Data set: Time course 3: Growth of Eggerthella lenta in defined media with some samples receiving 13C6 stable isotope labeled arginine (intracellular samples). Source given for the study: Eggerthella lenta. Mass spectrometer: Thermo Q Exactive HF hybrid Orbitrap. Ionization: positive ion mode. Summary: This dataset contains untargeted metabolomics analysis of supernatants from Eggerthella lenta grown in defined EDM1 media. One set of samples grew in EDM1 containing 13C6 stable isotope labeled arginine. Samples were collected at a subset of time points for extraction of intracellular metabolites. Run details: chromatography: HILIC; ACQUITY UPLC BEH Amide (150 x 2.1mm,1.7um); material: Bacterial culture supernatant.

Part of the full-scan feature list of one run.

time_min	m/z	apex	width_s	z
10.04	215.0774	5.3e4	10	-
10.05	231.1109	1.4e5	6	-
10.05	314.0196	9.2e4	7	-
10.05	214.1259	8.4e4	14	-
10.05	214.0502	7.7e4	11	-
10.05	132.0957	4.7e4	3	-
10.06	214.0603	1.2e5	11	-
10.06	334.9982	8.6e4	8	-
10.06	195.1224	5.1e4	12	-
10.06	181.9881	5.0e4	30	-
10.06	158.0208	4.3e4	6	-
10.07	214.1444	3.1e5	11	-
10.07	118.0673	5.9e4	14	-
10.08	315.0121	1.0e5	7	-
10.08	231.1303	7.4e4	7	-
10.08	132.1078	6.7e4	5	-
10.08	119.0856	6.7e4	7	-
10.08	118.0885	6.6e4	10	-
10.08	213.9740	6.3e4	13	-
10.08	158.0346	6.0e4	7	-
10.09	214.0334	3.7e5	9	1
10.09	110.0088	1.3e5	30	-
10.09	140.9618	9.1e4	21	-
10.10	213.2078	9.1e4	24	-
10.10	214.2045	6.4e4	7	-
10.10	88.0215	4.2e4	9	-
10.12	214.1225	1.2e5	11	-
10.12	214.0529	9.6e4	12	-
10.12	132.0959	5.7e4	8	-
10.12	215.1508	4.7e4	16	-
10.13	214.0300	3.3e5	6	-
10.14	214.1121	1.8e5	7	-
10.16	61.0398	3.0e5	7	-
10.17	220.1703	4.4e4	11	-
10.18	95.0492	4.2e5	5	-
10.18	70.0652	3.5e5	10	-
10.18	74.0601	2.4e5	24	-
10.18	213.2130	1.5e5	9	-
10.18	214.0568	9.4e4	17	-
10.18	119.0856	7.3e4	5	-
10.18	343.2123	4.4e4	16	-
10.19	151.0354	1.7e5	29	1
10.19	107.0704	1.1e5	89	-
10.19	397.1215	1.0e5	5	-
10.21	214.1088	4.1e5	4	-
10.21	214.0671	3.3e5	3	-
10.21	88.0757	2.2e5	7	-
10.21	215.1041	1.1e5	6	-
10.21	142.9482	1.0e5	23	-
10.21	197.1678	8.5e4	9	-
10.21	214.1300	7.1e4	11	-
10.21	214.0464	6.3e4	10	-
10.22	95.0492	4.5e5	4	-
10.22	61.0398	2.9e5	2	-
10.22	198.1769	2.5e5	18	-
10.22	158.0209	7.7e4	5	-
10.22	128.0193	7.4e4	23	-
10.22	291.9070	5.0e4	30	-
10.22	195.1229	4.9e4	14	-
10.23	158.0238	1.6e5	8	-
10.23	106.0499	8.3e4	13	-
10.23	214.1398	6.7e4	10	-
10.24	214.1189	8.3e4	12	-
10.24	196.1174	4.8e4	11	-
10.25	60.0446	4.1e5	14	-
10.25	193.9299	8.4e4	65	-
10.25	535.0299	7.8e4	4	-
10.26	90.0550	6.2e5	10	1
10.26	70.0652	3.6e5	13	-
10.26	78.0422	5.6e4	17	-
10.26	214.2036	5.3e4	5	-
10.28	61.0398	3.0e5	3	-
10.28	215.1050	1.2e5	8	-
10.28	214.0394	7.6e4	16	-
10.28	118.0884	4.4e4	4	-
10.29	196.1802	1.6e5	9	-
10.29	198.1958	6.5e4	6	-
10.30	234.9563	5.7e4	23	-
10.32	214.1517	1.5e5	8	-
10.33	214.0499	5.7e4	4	-
10.33	220.8916	4.8e4	23	-
10.34	198.1813	1.5e5	6	-
10.34	214.1329	7.9e4	6	-
10.34	213.9745	6.2e4	15	-
10.35	95.0492	4.6e5	5	-
10.35	214.1477	3.6e5	20	1
10.35	198.1770	2.8e5	10	-
10.35	84.9597	2.5e5	4	-
10.35	213.2075	9.9e4	6	-
10.35	196.2199	6.2e4	36	-
10.36	214.9773	9.6e4	8	-
10.37	100.0775	4.3e4	19	-
10.38	196.1657	4.7e5	15	-
10.38	61.0398	3.2e5	8	-
10.38	215.1044	9.9e4	5	-
10.38	196.1517	8.0e4	21	-
10.39	90.0551	6.2e5	6	-
10.39	216.0807	1.2e5	6	-
10.39	119.0857	9.3e4	19	-
10.39	106.0499	8.8e4	12	-
